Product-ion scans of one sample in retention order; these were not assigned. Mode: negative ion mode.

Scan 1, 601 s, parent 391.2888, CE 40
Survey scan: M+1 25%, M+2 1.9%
peak_mz: 59.0125; rel: 1.000

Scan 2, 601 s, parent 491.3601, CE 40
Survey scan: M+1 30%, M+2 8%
peak_mz: 301.8098; rel: 1.000
peak_mz: 301.7713; rel: 0.879
peak_mz: 275.5124; rel: 0.606
peak_mz: 52.6114; rel: 0.568
peak_mz: 89.6068; rel: 0.524
peak_mz: 62.5719; rel: 0.516
peak_mz: 75.7203; rel: 0.508

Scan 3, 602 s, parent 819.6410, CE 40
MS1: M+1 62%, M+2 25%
peak_mz: 627.5211; rel: 1.000
peak_mz: 759.6210; rel: 0.553
peak_mz: 301.7926; rel: 0.302
peak_mz: 603.3123; rel: 0.149
peak_mz: 182.7801; rel: 0.115
peak_mz: 265.2574; rel: 0.108
peak_mz: 603.2030; rel: 0.108
peak_mz: 598.1072; rel: 0.106
peak_mz: 447.1629; rel: 0.102
peak_mz: 62.0480; rel: 0.099

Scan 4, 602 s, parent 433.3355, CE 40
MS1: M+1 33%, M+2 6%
peak_mz: 59.0125; rel: 1.000
peak_mz: 301.7836; rel: 0.127
peak_mz: 267.1676; rel: 0.098
peak_mz: 293.3124; rel: 0.086
peak_mz: 141.9470; rel: 0.083
peak_mz: 67.0694; rel: 0.079
peak_mz: 168.8071; rel: 0.077
peak_mz: 67.0652; rel: 0.074

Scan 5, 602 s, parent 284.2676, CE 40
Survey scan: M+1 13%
peak_mz: 284.2676; rel: 1.000
peak_mz: 61.9871; rel: 0.053
peak_mz: 240.2571; rel: 0.039
peak_mz: 215.0377; rel: 0.036
peak_mz: 160.9647; rel: 0.035
peak_mz: 60.9197; rel: 0.035

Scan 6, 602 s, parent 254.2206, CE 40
peak_mz: 254.2205; rel: 1.000
peak_mz: 58.7033; rel: 0.088
peak_mz: 108.0978; rel: 0.081
peak_mz: 209.9731; rel: 0.074
peak_mz: 78.4840; rel: 0.073
peak_mz: 62.4325; rel: 0.070
peak_mz: 58.8570; rel: 0.067
peak_mz: 151.5200; rel: 0.065

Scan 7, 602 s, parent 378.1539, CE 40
peak_mz: 61.9869; rel: 1.000
peak_mz: 236.1039; rel: 0.415
peak_mz: 378.1545; rel: 0.412
peak_mz: 221.1544; rel: 0.382
peak_mz: 301.7784; rel: 0.241
peak_mz: 250.8278; rel: 0.163

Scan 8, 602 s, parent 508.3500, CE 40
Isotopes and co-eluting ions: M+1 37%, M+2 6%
peak_mz: 301.7997; rel: 1.000
peak_mz: 59.0126; rel: 0.623
peak_mz: 61.9870; rel: 0.554
peak_mz: 368.0347; rel: 0.271
peak_mz: 343.3720; rel: 0.231

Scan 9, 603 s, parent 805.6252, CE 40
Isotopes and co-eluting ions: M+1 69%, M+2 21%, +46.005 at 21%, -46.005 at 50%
peak_mz: 627.5214; rel: 1.000
peak_mz: 759.6206; rel: 0.717
peak_mz: 301.7929; rel: 0.455
peak_mz: 223.8553; rel: 0.308
peak_mz: 198.1104; rel: 0.235

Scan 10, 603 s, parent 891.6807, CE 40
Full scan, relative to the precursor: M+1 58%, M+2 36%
peak_mz: 699.5606; rel: 1.000
peak_mz: 301.7850; rel: 0.943
peak_mz: 831.6616; rel: 0.665
peak_mz: 741.6021; rel: 0.252
peak_mz: 164.7978; rel: 0.240
peak_mz: 144.8218; rel: 0.230

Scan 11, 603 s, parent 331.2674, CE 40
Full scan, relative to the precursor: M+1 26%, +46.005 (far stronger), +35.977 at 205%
peak_mz: 331.2669; rel: 1.000
peak_mz: 313.2563; rel: 0.214
peak_mz: 295.2456; rel: 0.153
peak_mz: 301.7962; rel: 0.091
peak_mz: 60.9740; rel: 0.078
peak_mz: 76.9690; rel: 0.075
peak_mz: 102.9946; rel: 0.066

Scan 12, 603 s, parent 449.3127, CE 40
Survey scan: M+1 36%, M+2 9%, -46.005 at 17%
peak_mz: 301.7777; rel: 1.000
peak_mz: 301.8079; rel: 0.963
peak_mz: 161.8323; rel: 0.750
peak_mz: 133.9384; rel: 0.740
peak_mz: 386.2939; rel: 0.678
peak_mz: 58.0070; rel: 0.588

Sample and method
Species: Homo sapiens; Rickettsia parkeri
Instrument: Thermo Q Exactive HF hybrid Orbitrap
Sample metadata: material: A549 cells; treatment: Rickettsia parkeri infection; time: 4 days; strain: A549
Study: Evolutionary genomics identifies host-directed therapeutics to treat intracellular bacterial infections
